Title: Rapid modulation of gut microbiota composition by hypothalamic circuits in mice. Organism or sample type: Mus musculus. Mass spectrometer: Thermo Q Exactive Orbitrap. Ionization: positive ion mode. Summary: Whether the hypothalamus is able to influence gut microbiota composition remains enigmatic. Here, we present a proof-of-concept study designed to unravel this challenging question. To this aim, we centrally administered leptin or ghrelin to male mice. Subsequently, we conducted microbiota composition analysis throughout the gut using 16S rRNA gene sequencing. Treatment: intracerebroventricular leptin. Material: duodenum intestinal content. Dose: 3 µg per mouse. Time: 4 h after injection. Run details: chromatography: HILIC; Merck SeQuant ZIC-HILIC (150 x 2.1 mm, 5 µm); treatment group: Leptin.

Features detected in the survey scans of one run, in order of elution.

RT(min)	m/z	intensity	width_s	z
5.22	412.3416	7.1e5	10	-
5.22	85.0257	3.7e5	16	1
5.22	67.0417	3.3e5	13	-
5.22	92.0023	1.4e5	13	-
5.22	81.0423	9.8e4	104	-
5.22	79.9898	9.7e4	56	-
5.22	408.3101	8.0e4	29	-
5.22	106.0521	7.6e4	16	-
5.22	135.0790	3.4e4	88	-
5.22	69.0448	3.3e4	39	-
5.27	420.3100	1.4e6	13	1
5.27	84.0573	7.3e5	20	-
5.27	410.2893	7.2e5	13	1
5.27	384.3106	6.8e5	13	-
5.27	60.0446	4.5e5	98	-
5.27	410.3263	1.5e5	13	-
5.27	69.0692	1.5e5	13	-
5.27	60.0794	1.4e5	13	-
5.27	69.0680	1.3e5	13	-
5.27	85.0243	1.1e5	20	-
5.27	137.1072	9.8e4	39	-
5.27	418.2953	9.8e4	10	-
5.27	175.0712	7.4e4	23	-
5.27	128.1432	5.4e4	29	-
5.27	200.1069	5.1e4	13	-
5.27	67.0535	4.6e4	13	-
5.27	226.1647	3.9e4	101	-
5.27	128.0818	3.7e4	78	-
5.27	95.0849	3.3e4	91	-
5.33	180.1017	1.0e6	16	-
5.33	124.1120	5.1e5	16	1
5.33	83.0805	2.9e5	62	-
5.33	380.2789	2.1e5	16	-
5.33	120.0807	1.8e5	16	-
5.33	390.2640	1.5e5	10	-
5.33	294.2271	6.9e4	75	-
5.33	434.2035	5.7e4	16	-
5.33	663.3330	4.7e4	55	-
5.33	199.1804	3.9e4	69	-
5.33	108.0807	3.3e4	69	-
